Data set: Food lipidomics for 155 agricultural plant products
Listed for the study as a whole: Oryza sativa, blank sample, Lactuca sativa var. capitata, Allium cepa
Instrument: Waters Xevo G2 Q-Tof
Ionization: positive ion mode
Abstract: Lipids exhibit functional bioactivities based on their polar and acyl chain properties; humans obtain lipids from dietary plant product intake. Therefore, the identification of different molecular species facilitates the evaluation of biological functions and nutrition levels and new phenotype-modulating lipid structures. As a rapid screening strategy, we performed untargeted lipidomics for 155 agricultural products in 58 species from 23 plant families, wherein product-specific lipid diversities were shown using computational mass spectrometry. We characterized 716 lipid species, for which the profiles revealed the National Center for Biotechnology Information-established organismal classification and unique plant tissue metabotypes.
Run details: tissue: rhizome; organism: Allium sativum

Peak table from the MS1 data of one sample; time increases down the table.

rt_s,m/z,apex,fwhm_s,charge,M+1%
284,812.617,4.2e3,11,1,63
285,762.600,9.9e2,4,-,-
287,608.526,1.0e4,4,1,39
287,609.527,4.2e3,6,1,20
287,650.573,2.0e3,2,1,34
287,591.502,1.5e3,4,-,-
287,785.591,1.2e3,8,-,-
287,391.286,1.2e3,4,-,-
288,591.495,1.0e3,5,-,-
289,761.595,1.5e3,5,-,-
290,634.541,9.5e4,5,1,43
290,617.514,1.2e4,7,1,39
290,639.497,8.9e3,6,1,43
290,676.588,8.1e3,6,1,40
290,337.273,4.5e3,3,1,23
290,648.558,4.0e3,5,1,43
290,704.581,2.1e3,5,-,-
290,1256.014,1.1e3,4,1,113
290,690.572,1.0e3,4,-,-
290,750.624,1.0e3,4,-,-
290,662.572,4.5e3,6,1,50
290,675.568,3.6e3,5,-,-
290,655.471,2.1e3,6,1,49
290,596.529,1.3e3,6,1,46
291,714.511,1.4e3,11,-,-
291,596.524,1.3e3,6,1,46
294,599.505,5.9e3,4,1,51
294,610.186,9.9e2,5,1,63
295,1194.832,1.1e3,5,-,-
296,430.380,3.2e3,5,1,37
296,171.146,1.1e3,5,-,-
296,149.020,9.4e2,7,-,-
296,640.503,1.1e3,2,-,-
297,429.372,2.0e3,10,-,-
297,761.586,1.1e3,7,-,-
297,788.625,1.1e3,3,1,46
298,391.286,1.2e3,5,-,-
298,798.646,1.4e3,6,1,69
299,798.635,1.4e3,2,-,-
299,845.623,1.2e3,4,1,38
